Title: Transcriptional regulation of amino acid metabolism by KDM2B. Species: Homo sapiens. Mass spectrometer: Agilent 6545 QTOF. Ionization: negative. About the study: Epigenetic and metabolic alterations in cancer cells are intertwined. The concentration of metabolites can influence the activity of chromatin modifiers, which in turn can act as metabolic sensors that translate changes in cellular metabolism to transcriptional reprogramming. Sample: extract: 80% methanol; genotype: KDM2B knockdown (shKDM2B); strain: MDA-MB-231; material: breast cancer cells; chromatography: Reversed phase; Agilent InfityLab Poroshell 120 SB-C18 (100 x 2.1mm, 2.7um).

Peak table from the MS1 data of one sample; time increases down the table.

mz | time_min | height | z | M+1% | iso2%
293.1796 | 15.75 | 5.2e4 | - | - | -
286.9967 | 15.76 | 4.2e4 | - | - | -
417.0005 | 15.76 | 3.8e4 | - | - | -
451.0025 | 15.77 | 3.7e4 | - | - | -
403.0019 | 15.77 | 3.7e4 | - | - | -
591.0091 | 15.77 | 3.6e4 | - | - | -
257.2122 | 15.78 | 1.6e5 | 1 | 16 | -
129.0197 | 15.78 | 6.9e4 | - | - | -
581.0053 | 15.78 | 4.1e4 | - | - | -
311.2233 | 15.79 | 7.3e4 | - | - | -
459.0646 | 15.80 | 1.9e5 | 1 | 34 | 27
615.0076 | 15.80 | 3.6e4 | - | - | -
250.0570 | 15.81 | 1.5e5 | - | - | -
346.0573 | 15.81 | 6.8e4 | - | - | -
222.0248 | 15.81 | 4.6e4 | - | - | -
229.1809 | 15.82 | 3.4e5 | 1 | 16 | -
369.0352 | 15.82 | 4.1e4 | - | - | -
206.0497 | 15.83 | 9.8e4 | - | - | -
516.2738 | 15.83 | 4.2e4 | - | - | -
146.9375 | 15.84 | 3.5e5 | - | - | -
160.9753 | 15.84 | 4.9e4 | - | - | -
470.0879 | 15.86 | 2.0e5 | 1 | 28 | -
291.1601 | 15.87 | 2.8e5 | 1 | 21 | -
348.1845 | 15.87 | 4.9e4 | - | - | -
349.1802 | 15.87 | 4.7e4 | - | - | -
453.0180 | 15.88 | 3.8e4 | - | - | -
251.9689 | 15.89 | 4.2e4 | - | - | -
145.0280 | 15.91 | 9.5e4 | - | - | -
343.2130 | 15.91 | 4.5e4 | - | - | -
241.1810 | 15.94 | 1.6e5 | - | - | -
255.1964 | 15.94 | 6.1e4 | - | - | -
201.0220 | 15.94 | 5.7e4 | - | - | -
451.0025 | 15.94 | 3.9e4 | - | - | -
192.9283 | 15.95 | 4.6e4 | - | - | -
604.3302 | 15.96 | 3.6e4 | 1 | 43 | -
329.2338 | 15.98 | 9.4e4 | 1 | 19 | -
315.2539 | 15.98 | 3.0e5 | 1 | 20 | -
557.0243 | 15.99 | 3.5e4 | - | - | -
325.1484 | 16.00 | 4.0e4 | - | - | -
327.2176 | 16.01 | 5.7e4 | 1 | 24 | -
